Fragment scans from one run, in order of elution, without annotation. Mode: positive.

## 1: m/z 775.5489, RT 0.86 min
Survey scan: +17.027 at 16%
274.2705 100

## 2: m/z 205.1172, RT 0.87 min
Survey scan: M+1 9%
44.0525 17
56.0525 36
57.0362 10
58.0703 4
74.0625 100
84.0480 5
104.0743 17

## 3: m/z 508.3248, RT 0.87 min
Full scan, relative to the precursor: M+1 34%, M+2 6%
110.0998 1
464.3300 6
508.3208 100

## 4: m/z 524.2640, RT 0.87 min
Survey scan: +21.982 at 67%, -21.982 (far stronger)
464.3361 7
508.3208 100
524.2598 35

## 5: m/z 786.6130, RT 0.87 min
274.2773 4
387.2794 2
500.2613 2
500.3745 2
501.5162 2
501.7491 2
502.2623 2
502.5111 2
503.3935 2
505.0596 2
507.4373 2
508.3145 4
513.1098 2
520.2360 2
520.3514 2
524.2566 13
597.4799 2
751.1778 2
768.3794 2
768.4846 2
784.1379 2
786.6110 100

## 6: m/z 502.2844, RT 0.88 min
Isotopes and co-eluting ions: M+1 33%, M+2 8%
72.0853 9
86.0985 100
183.0742 19
185.1277 3
189.1241 9
201.0862 30
213.1606 4
286.1726 30
314.1707 81
413.2335 4

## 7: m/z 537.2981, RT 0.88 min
147.0693 37
221.0888 16
281.0515 90
282.0536 100
299.0586 14
314.1682 34
341.0109 17
342.0211 25
415.0294 28
416.0320 53
504.1000 18
509.2781 30

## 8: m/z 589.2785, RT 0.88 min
529.2169 16
537.2709 100
545.2512 29

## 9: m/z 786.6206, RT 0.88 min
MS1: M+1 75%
589.2339 100
786.6110 28

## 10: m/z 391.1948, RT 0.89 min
57.0776 4
69.0714 4
70.0665 8
71.0877 12
81.0731 8
82.0681 4
86.0971 4
89.0625 4
101.0459 4
104.0584 8
110.0600 4
120.0850 20
121.0308 4
149.0270 100
155.0794 8
162.0902 12
167.0330 16
180.1388 8
183.1102 8
200.1407 8
207.1107 16
290.1465 12

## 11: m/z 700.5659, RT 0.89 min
168.0644 3
221.0866 3
222.0802 3
228.1120 3
233.1483 3
236.2375 17
250.2584 3
254.2468 10
264.2721 13
282.2446 3
296.1011 3
315.1702 3
356.0659 3
371.1187 7
387.2516 3
431.1019 3
490.4779 7
502.4983 17
506.5005 10
520.5018 100
668.5408 7
682.5439 70

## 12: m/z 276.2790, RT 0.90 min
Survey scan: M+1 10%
70.0677 6
88.0773 12
106.0895 8
256.2629 12
258.2689 3
274.2772 100
276.2800 10

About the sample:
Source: Haliotis discus hannai
MS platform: ABI Sciex 5600 TripleTOF
Run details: treatment: 31 °C acute heat for 3 hours; method: positive ion mode, HILIC; material: hepatopancreas; acclimation: 30 °C for 62 days; chromatography: HILIC; Acquity UPLC BEH Amide (100 x 2.1mm, 1.7µm); heat exposure: group H exposure to 31°C for 3hours
Title: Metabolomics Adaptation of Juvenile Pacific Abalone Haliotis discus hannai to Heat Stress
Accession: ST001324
